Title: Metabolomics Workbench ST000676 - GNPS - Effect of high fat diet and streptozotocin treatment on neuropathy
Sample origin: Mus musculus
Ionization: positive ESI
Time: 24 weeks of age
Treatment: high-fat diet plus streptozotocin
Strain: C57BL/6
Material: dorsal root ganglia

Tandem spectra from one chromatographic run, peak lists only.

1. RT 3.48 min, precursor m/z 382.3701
MZ = 98.975; 102.127; 103.129; 149.020; 281.176; 294.279; 301.137; 322.243; 322.257; 324.331; 333.278; 354.371; 364.308; 364.378; 365.294; 365.338; 365.355; 382.371
intensity = 0.04; 0.04; 0.02; 0.02; 0.02; 0.02; 0.02; 0.05; 0.02; 0.21; 0.06; 0.43; 0.02; 0.06; 0.06; 0.02; 0.06; 1.00

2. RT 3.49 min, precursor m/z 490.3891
MZ = 55.056; 83.087; 86.099; 100.112; 125.000; 204.971; 318.117; 391.271; 417.221; 430.257; 455.334; 455.368; 473.288; 473.330; 473.370; 473.394
intensity = 0.05; 0.09; 0.12; 1.00; 0.11; 0.09; 0.09; 0.07; 0.20; 0.23; 0.30; 0.19; 0.27; 0.32; 0.09; 0.08

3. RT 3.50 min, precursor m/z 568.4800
MZ = 89.057; 256.298; 270.318; 271.314; 283.171; 284.294; 285.169; 285.299; 298.308; 299.314; 509.220; 550.452; 551.340; 551.378; 551.454; 568.477
intensity = 0.03; 0.05; 0.08; 0.04; 0.01; 0.33; 0.13; 0.33; 0.10; 0.07; 0.02; 0.03; 0.03; 0.02; 0.27; 1.00

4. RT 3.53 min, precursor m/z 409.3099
MZ = 149.023; 150.025; 151.075; 167.034; 168.037; 191.107; 203.105; 205.122; 273.186; 279.160; 280.163; 327.239; 349.242; 391.279; 391.298; 391.357; 392.287; 409.309
intensity = 1.00; 0.44; 0.09; 0.13; 0.04; 0.06; 0.04; 0.05; 0.04; 0.06; 0.10; 0.04; 0.04; 0.03; 0.03; 0.05; 0.86; 0.98

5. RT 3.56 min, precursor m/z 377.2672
MZ = 57.074; 71.087; 98.973; 99.118; 113.129; 123.120; 135.075; 149.023; 217.053; 247.127; 256.961; 261.045; 261.153; 267.256; 304.894; 342.309; 360.319
intensity = 0.08; 0.07; 0.08; 0.11; 0.10; 0.04; 0.06; 0.58; 0.17; 0.08; 1.00; 0.19; 0.17; 0.09; 0.14; 0.81; 0.32

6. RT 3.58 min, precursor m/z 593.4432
MZ = 89.061; 133.087; 177.113; 221.135; 265.171; 279.152; 284.295; 296.330; 298.308; 310.307; 385.364; 413.265; 450.270; 458.823; 459.279; 583.048; 584.930; 593.443
intensity = 0.03; 0.04; 0.03; 0.01; 0.01; 0.01; 0.02; 0.15; 0.01; 0.01; 0.01; 0.01; 0.01; 0.03; 0.03; 0.01; 0.17; 1.00

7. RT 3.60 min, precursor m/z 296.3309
MZ = 149.023; 205.086; 279.160; 296.332
intensity = 0.86; 0.15; 0.17; 1.00

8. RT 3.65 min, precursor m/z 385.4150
MZ = 88.077; 88.112; 102.130; 284.294; 293.282; 298.298; 303.145; 324.317; 367.327; 367.346; 368.349; 368.369; 385.418
intensity = 0.05; 1.00; 0.07; 0.07; 0.04; 0.05; 0.08; 0.06; 0.09; 0.10; 0.07; 0.08; 0.54

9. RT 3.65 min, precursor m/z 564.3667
MZ = 133.089; 279.169; 364.366; 423.353; 547.340; 564.374
intensity = 0.03; 0.07; 0.05; 1.00; 0.06; 0.88

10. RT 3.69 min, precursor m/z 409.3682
MZ = 71.089; 149.023; 150.026; 167.034; 168.032; 168.040; 279.159; 279.171; 280.161; 392.289; 392.389
intensity = 0.05; 1.00; 0.59; 0.16; 0.03; 0.06; 0.05; 0.05; 0.10; 0.86; 0.06

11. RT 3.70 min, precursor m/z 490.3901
MZ = 83.083; 99.089; 100.112; 417.221; 430.246; 455.374; 473.276; 473.293; 473.374; 490.393
intensity = 0.03; 0.02; 0.30; 0.12; 0.03; 0.03; 0.17; 0.11; 0.06; 1.00

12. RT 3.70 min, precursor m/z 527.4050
MZ = 89.061; 124.084; 133.085; 177.112; 221.136; 309.191; 384.230; 385.356; 392.744; 413.271; 467.279; 510.403; 518.892; 519.383; 520.334; 525.725; 527.402
intensity = 0.03; 0.01; 0.09; 0.04; 0.03; 0.02; 0.04; 0.02; 0.02; 0.01; 0.02; 0.06; 0.41; 0.02; 0.02; 0.02; 1.00

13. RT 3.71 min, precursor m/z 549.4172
MZ = 89.061; 133.084; 177.116; 199.121; 270.312; 271.320; 317.108; 341.342; 353.218; 377.134; 406.250; 414.754; 489.250; 490.235; 529.317; 540.899; 547.667; 549.416
intensity = 0.06; 0.10; 0.06; 0.04; 0.15; 0.20; 0.09; 0.03; 0.04; 0.05; 0.03; 0.08; 0.30; 0.05; 0.03; 0.40; 0.04; 1.00

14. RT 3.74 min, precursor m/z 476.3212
MZ = 86.081; 347.160; 347.182; 402.234; 403.232; 459.295; 476.316
intensity = 0.03; 0.06; 0.04; 0.15; 0.53; 1.00; 0.21

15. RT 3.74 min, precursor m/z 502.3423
MZ = 229.143; 289.104; 292.205; 345.159; 401.225; 401.359; 457.290; 467.360; 467.393; 485.422; 502.345
intensity = 0.02; 0.07; 0.03; 0.14; 0.66; 0.04; 0.68; 0.07; 0.03; 0.02; 1.00

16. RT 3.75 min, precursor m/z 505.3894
MZ = 87.049; 89.063; 124.081; 133.086; 155.099; 177.111; 221.133; 296.178; 341.355; 347.297; 362.222; 370.737; 385.374; 488.362; 496.877; 503.309; 503.338; 505.391
intensity = 0.02; 0.05; 0.03; 0.08; 0.03; 0.08; 0.03; 0.02; 0.05; 0.02; 0.04; 0.03; 0.03; 0.11; 0.56; 0.03; 0.03; 1.00

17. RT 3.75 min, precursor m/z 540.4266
MZ = 165.084; 189.085; 191.104; 193.084; 209.114; 211.094; 235.093; 253.102; 262.260; 480.266; 482.229; 522.412; 523.406; 540.430
intensity = 0.15; 0.06; 0.16; 0.07; 0.08; 0.09; 0.09; 0.17; 0.12; 0.07; 0.04; 0.04; 0.70; 1.00

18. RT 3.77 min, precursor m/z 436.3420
MZ = 149.023; 167.030; 261.042; 261.147; 279.161; 284.335; 355.333; 376.264; 377.132; 391.282; 401.303; 419.360; 419.377; 436.345
intensity = 0.28; 0.06; 0.08; 0.04; 0.06; 0.05; 0.02; 0.02; 0.11; 0.46; 0.02; 0.06; 0.04; 1.00

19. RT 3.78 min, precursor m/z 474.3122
MZ = 289.100; 345.162; 401.226; 457.287; 474.313
intensity = 0.05; 0.15; 0.71; 1.00; 0.11

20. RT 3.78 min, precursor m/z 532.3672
MZ = 59.069; 88.116; 427.303; 532.366
intensity = 0.04; 0.03; 0.03; 1.00

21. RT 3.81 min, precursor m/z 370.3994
MZ = 59.063; 83.085; 88.115; 165.166; 227.137; 254.283; 310.326; 314.292; 314.306; 324.316; 324.348; 325.331; 352.332; 352.354; 352.393; 353.341; 353.358; 370.401
intensity = 0.03; 0.01; 0.01; 0.01; 0.01; 0.03; 0.04; 0.02; 0.02; 0.01; 0.02; 0.20; 0.02; 0.02; 0.22; 0.11; 0.04; 1.00

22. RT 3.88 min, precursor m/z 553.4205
MZ = 59.062; 163.120; 256.298; 274.261; 275.255; 452.230; 466.458; 493.264; 493.350; 518.351; 536.465; 553.418
intensity = 0.07; 0.06; 0.05; 0.03; 0.06; 0.04; 0.01; 0.04; 0.01; 0.01; 0.02; 1.00

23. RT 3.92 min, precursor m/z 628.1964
MZ = 207.037; 223.064; 266.998; 281.053; 297.078; 302.144; 341.016; 355.070; 371.102; 389.105; 429.090; 445.121; 453.368; 568.163; 593.150; 593.172; 611.170; 628.196
intensity = 0.05; 0.24; 0.19; 0.17; 0.09; 0.04; 0.12; 0.94; 1.00; 0.04; 0.14; 0.24; 0.03; 0.05; 0.04; 0.04; 0.09; 0.86

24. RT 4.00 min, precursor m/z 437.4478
MZ = 58.067; 140.144; 149.022; 167.034; 217.049; 235.060; 261.042; 261.053; 279.061; 284.324; 324.327; 364.368; 377.127; 384.345; 392.299; 396.296; 420.375; 437.447
intensity = 0.02; 0.05; 0.02; 0.02; 0.04; 0.02; 0.06; 0.02; 0.02; 0.03; 0.12; 0.01; 0.22; 0.03; 0.03; 0.03; 0.04; 1.00

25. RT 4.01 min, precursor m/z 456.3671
MZ = 127.077; 284.334; 285.337; 289.295; 296.334; 315.308; 317.321; 333.320; 335.333; 351.327; 358.954; 361.316; 395.357; 414.273; 415.269; 415.284; 421.344; 439.344
intensity = 0.04; 0.37; 0.04; 0.04; 0.06; 0.12; 0.07; 0.23; 0.06; 0.37; 0.03; 0.12; 0.05; 0.03; 0.17; 0.08; 0.04; 1.00

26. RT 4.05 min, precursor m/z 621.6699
MZ = 284.331; 338.342; 621.671
intensity = 1.00; 0.14; 0.18

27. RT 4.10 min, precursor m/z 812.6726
MZ = 284.330; 529.349; 627.532; 812.669
intensity = 0.58; 0.02; 0.03; 1.00

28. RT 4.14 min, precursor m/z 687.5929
MZ = 149.023; 150.026; 167.036; 279.160; 280.162; 284.332; 285.335; 368.386; 391.286; 392.290; 687.591
intensity = 0.17; 0.03; 0.05; 0.16; 0.09; 1.00; 0.04; 0.03; 0.29; 0.43; 0.76

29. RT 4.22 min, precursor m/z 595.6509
MZ = 284.331; 298.314; 595.650
intensity = 1.00; 0.05; 0.13

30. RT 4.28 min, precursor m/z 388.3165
MZ = 71.087; 101.060; 111.044; 129.055; 147.064; 241.179; 259.189; 371.226; 371.316
intensity = 0.03; 0.09; 0.13; 0.46; 0.16; 0.15; 0.20; 0.05; 1.00

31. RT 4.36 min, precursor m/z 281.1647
MZ = 121.027; 123.034; 149.023; 150.027; 151.028; 205.083; 206.088; 207.092; 281.165
intensity = 0.05; 0.05; 0.51; 0.84; 1.00; 0.04; 0.06; 0.17; 0.22

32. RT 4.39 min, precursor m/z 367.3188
MZ = 88.113; 89.116; 110.062; 297.340; 322.310; 339.344; 349.332
intensity = 1.00; 0.36; 0.04; 0.05; 0.08; 0.07; 0.18

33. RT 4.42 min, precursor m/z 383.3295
MZ = 110.061; 157.099; 247.241; 270.317; 301.143; 338.350; 348.326; 350.374; 365.403; 366.333; 366.352; 383.331
intensity = 0.08; 0.02; 0.03; 0.03; 0.49; 0.03; 0.35; 0.02; 0.02; 0.04; 0.02; 1.00

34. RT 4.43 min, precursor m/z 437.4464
MZ = 88.113; 100.110; 149.024; 217.051; 217.064; 235.061; 256.966; 261.046; 265.254; 339.286; 377.132; 377.288; 377.358; 392.270; 392.297; 419.396; 420.312; 420.334
intensity = 0.20; 0.06; 0.20; 0.15; 0.06; 0.07; 0.08; 0.36; 0.06; 0.09; 1.00; 0.10; 0.11; 0.09; 0.32; 0.23; 0.18; 0.10

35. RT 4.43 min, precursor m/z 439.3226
MZ = 59.061; 95.082; 102.094; 102.127; 109.097; 149.134; 161.099; 221.119; 285.329; 289.175; 300.272; 352.357; 353.347; 398.292; 411.332; 421.303; 421.392; 439.323
intensity = 0.03; 0.04; 0.03; 0.04; 0.03; 0.03; 0.03; 0.04; 0.02; 0.06; 0.02; 0.65; 0.02; 0.07; 0.06; 0.03; 0.03; 1.00

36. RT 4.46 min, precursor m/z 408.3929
MZ = 113.133; 149.023; 167.032; 261.147; 279.160; 391.285; 408.390
intensity = 0.03; 1.00; 0.17; 0.04; 0.11; 0.71; 0.13

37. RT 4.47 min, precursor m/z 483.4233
MZ = 59.062; 132.138; 214.151; 270.317; 284.329; 285.340; 423.327; 442.306; 466.429; 474.877; 481.750; 481.835
intensity = 0.07; 0.14; 0.03; 0.08; 0.04; 0.04; 1.00; 0.38; 0.05; 0.09; 0.03; 0.04

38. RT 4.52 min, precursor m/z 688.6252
MZ = 270.314; 298.346; 392.290; 688.625
intensity = 0.11; 1.00; 0.03; 0.69

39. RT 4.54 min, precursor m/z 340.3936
MZ = 254.284; 280.299; 284.297; 298.310; 305.310; 323.321; 340.392
intensity = 1.00; 0.12; 0.04; 0.53; 0.03; 0.05; 0.44

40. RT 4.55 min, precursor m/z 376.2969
MZ = 214.939; 267.268; 285.292; 341.291; 341.311; 341.327; 359.323; 376.292
intensity = 0.01; 0.09; 0.08; 0.08; 0.12; 0.10; 0.34; 1.00

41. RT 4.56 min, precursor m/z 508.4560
MZ = 89.059; 118.128; 133.088; 177.111; 270.318; 349.326; 450.415; 490.437; 491.435
intensity = 0.06; 0.06; 0.09; 0.05; 0.17; 0.03; 0.17; 0.08; 1.00

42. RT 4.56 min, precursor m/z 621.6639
MZ = 270.310; 284.164; 284.331; 352.374; 526.220; 556.249; 577.351; 604.458; 621.672
intensity = 0.13; 0.04; 1.00; 0.05; 0.21; 0.08; 0.06; 0.05; 0.17

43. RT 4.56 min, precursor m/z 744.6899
MZ = 270.315; 271.318; 272.322; 354.409
intensity = 0.86; 1.00; 0.25; 0.46

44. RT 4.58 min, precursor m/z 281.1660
MZ = 121.027; 122.028; 149.023; 150.027; 151.028; 206.090; 207.091; 281.167
intensity = 0.04; 0.05; 0.43; 0.75; 1.00; 0.09; 0.16; 0.23

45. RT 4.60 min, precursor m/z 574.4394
MZ = 101.109; 102.128; 149.022; 205.085; 279.158; 361.191; 417.255; 473.320; 574.439
intensity = 0.01; 0.32; 0.01; 0.01; 0.03; 0.04; 0.03; 0.11; 1.00

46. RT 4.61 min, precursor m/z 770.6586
MZ = 296.332; 297.335; 298.346; 361.193; 417.254; 473.317; 474.319; 475.326; 491.347; 492.354; 770.658
intensity = 0.03; 0.04; 0.36; 0.05; 0.09; 0.16; 0.06; 0.08; 0.02; 0.02; 1.00

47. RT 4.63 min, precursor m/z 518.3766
MZ = 249.066; 305.130; 361.194; 417.256; 473.318; 518.376
intensity = 0.05; 0.12; 0.50; 0.45; 0.85; 1.00

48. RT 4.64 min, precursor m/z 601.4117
MZ = 87.056; 129.065; 129.102; 495.294; 601.417
intensity = 0.22; 0.03; 0.87; 0.07; 1.00

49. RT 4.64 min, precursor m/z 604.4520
MZ = 132.137; 149.026; 279.161; 326.280; 326.343; 326.380; 441.335; 604.446
intensity = 0.66; 0.03; 0.07; 0.03; 0.16; 0.07; 0.03; 1.00

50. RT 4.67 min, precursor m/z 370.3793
MZ = 59.062; 282.316; 310.304; 312.326; 352.357; 352.392; 353.348; 370.381
intensity = 0.71; 0.02; 0.02; 0.45; 0.06; 0.04; 0.06; 1.00

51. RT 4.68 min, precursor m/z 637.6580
MZ = 312.331; 326.285; 326.342; 509.182; 565.263; 620.473; 620.505; 621.312
intensity = 0.19; 0.18; 1.00; 0.17; 0.12; 0.05; 0.04; 0.94

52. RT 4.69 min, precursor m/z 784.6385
MZ = 361.192; 417.255; 473.318; 784.640
intensity = 0.19; 0.31; 1.00; 0.81

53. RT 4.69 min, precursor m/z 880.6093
MZ = 473.318; 695.505
intensity = 0.13; 1.00

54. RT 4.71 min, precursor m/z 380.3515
MZ = 102.128; 110.060; 149.023; 270.318; 348.328; 380.356
intensity = 0.60; 0.13; 0.03; 0.04; 1.00; 0.70

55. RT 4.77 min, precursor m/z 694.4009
MZ = 74.097; 302.153; 415.277; 416.279; 579.535; 694.401
intensity = 0.05; 0.04; 0.03; 0.03; 0.85; 1.00

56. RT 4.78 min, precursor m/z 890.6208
MZ = 270.315; 890.620
intensity = 0.75; 1.00

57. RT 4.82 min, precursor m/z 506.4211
MZ = 88.112; 321.119; 377.183; 377.198; 433.245; 433.260; 448.397; 489.320; 489.413; 506.419
intensity = 0.51; 0.04; 0.02; 0.04; 0.02; 0.04; 0.02; 0.26; 0.03; 1.00

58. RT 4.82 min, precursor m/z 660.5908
MZ = 184.072; 270.315
intensity = 0.34; 1.00

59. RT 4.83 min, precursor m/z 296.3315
MZ = 121.026; 149.023; 205.085; 279.160; 296.331
intensity = 0.03; 1.00; 0.17; 0.19; 0.27

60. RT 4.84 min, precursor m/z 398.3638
MZ = 114.091; 280.298; 282.313; 296.330; 298.308; 324.327; 338.304; 338.343; 340.358; 342.338; 356.361; 366.377; 381.371; 398.367
intensity = 0.06; 0.12; 0.13; 0.13; 0.08; 0.15; 0.03; 0.51; 0.03; 1.00; 0.05; 0.11; 0.13; 0.90

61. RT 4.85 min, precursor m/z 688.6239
MZ = 149.028; 150.024; 167.034; 184.071; 262.151; 270.316; 279.158; 280.157; 297.341; 298.348; 363.077; 391.279; 391.297; 392.287; 393.292; 410.439; 415.241; 688.623
intensity = 0.11; 0.04; 0.07; 0.13; 0.05; 0.86; 0.07; 0.11; 0.03; 1.00; 0.06; 0.06; 0.05; 0.08; 0.25; 0.11; 0.03; 0.54

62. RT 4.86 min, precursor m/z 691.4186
MZ = 184.073; 301.141; 413.267; 691.422
intensity = 0.38; 0.30; 1.00; 0.37

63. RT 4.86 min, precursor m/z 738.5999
MZ = 313.273; 348.322; 413.269; 413.438; 459.423; 623.492; 738.600
intensity = 0.03; 0.07; 1.00; 0.03; 0.10; 0.08; 0.63

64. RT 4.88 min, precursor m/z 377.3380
MZ = 59.066; 89.066; 99.092; 149.028; 214.958; 217.052; 235.071; 256.963; 257.004; 261.041; 274.977; 316.980; 332.951; 342.307; 360.322; 360.361; 377.341
intensity = 0.01; 0.01; 0.01; 0.01; 0.01; 0.03; 0.01; 0.18; 0.01; 0.02; 0.01; 0.01; 0.01; 0.03; 0.02; 0.01; 1.00

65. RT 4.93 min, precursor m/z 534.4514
MZ = 143.114; 203.143; 219.170; 219.178; 256.265; 256.295; 256.306; 397.047; 489.323; 493.358; 517.339; 534.455
intensity = 0.01; 0.02; 0.03; 0.02; 0.14; 0.01; 0.02; 0.05; 0.03; 0.12; 0.03; 1.00

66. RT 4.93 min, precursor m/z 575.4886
MZ = 88.113; 89.114; 149.022; 205.087; 279.159; 280.160; 292.206; 296.331; 445.366; 515.340; 515.360; 533.353; 558.468
intensity = 0.26; 0.06; 0.07; 0.04; 0.08; 0.09; 0.04; 0.05; 0.10; 0.05; 0.03; 0.04; 1.00

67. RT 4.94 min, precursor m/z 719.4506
MZ = 184.070; 301.143; 441.300; 465.355; 604.532; 604.548; 702.555; 719.447
intensity = 0.23; 0.38; 1.00; 0.04; 0.15; 0.03; 0.07; 0.49

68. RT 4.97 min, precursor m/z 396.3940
MZ = 59.062; 118.128; 151.151; 284.323; 322.306; 322.326; 336.158; 338.331; 338.348; 354.342; 361.322; 378.401; 378.416; 379.252; 379.307; 379.357
intensity = 1.00; 0.28; 0.07; 0.77; 0.82; 0.31; 0.10; 0.16; 0.57; 0.91; 0.22; 0.33; 0.33; 0.44; 0.44; 0.44

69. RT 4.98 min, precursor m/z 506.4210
MZ = 88.112; 321.149; 375.204; 376.213; 377.219; 432.280; 433.280; 488.336; 489.340; 506.421
intensity = 0.16; 0.05; 0.06; 0.16; 0.23; 0.05; 0.28; 0.04; 1.00; 0.33

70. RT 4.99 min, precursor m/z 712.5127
MZ = 88.112; 322.342; 322.363; 434.367
intensity = 0.96; 0.42; 0.97; 1.00

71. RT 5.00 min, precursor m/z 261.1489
MZ = 59.062; 98.972; 98.977; 99.980; 139.999; 141.017; 158.995; 160.000; 160.014; 160.034; 201.027; 244.170
intensity = 0.38; 0.49; 0.73; 0.59; 0.82; 0.24; 1.00; 0.13; 0.25; 0.38; 0.28; 0.62

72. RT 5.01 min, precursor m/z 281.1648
MZ = 149.023; 150.026; 151.028; 205.087; 206.090; 207.092; 281.167
intensity = 0.47; 0.80; 1.00; 0.03; 0.09; 0.16; 0.28

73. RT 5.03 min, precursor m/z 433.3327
MZ = 57.073; 71.089; 85.102; 127.155; 141.165; 149.021; 164.111; 167.028; 275.174; 289.171; 289.183; 293.163; 293.183; 307.195; 416.221; 416.234; 416.269; 433.335
intensity = 0.07; 0.08; 0.12; 0.02; 0.07; 0.30; 0.02; 0.02; 0.07; 0.05; 0.04; 0.05; 0.04; 0.02; 0.02; 0.03; 0.03; 1.00

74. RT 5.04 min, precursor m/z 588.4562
MZ = 59.063; 102.127; 310.317; 310.346; 310.354; 425.344; 459.351; 487.327; 588.460
intensity = 0.01; 0.20; 0.05; 0.10; 0.06; 0.04; 0.06; 0.04; 1.00
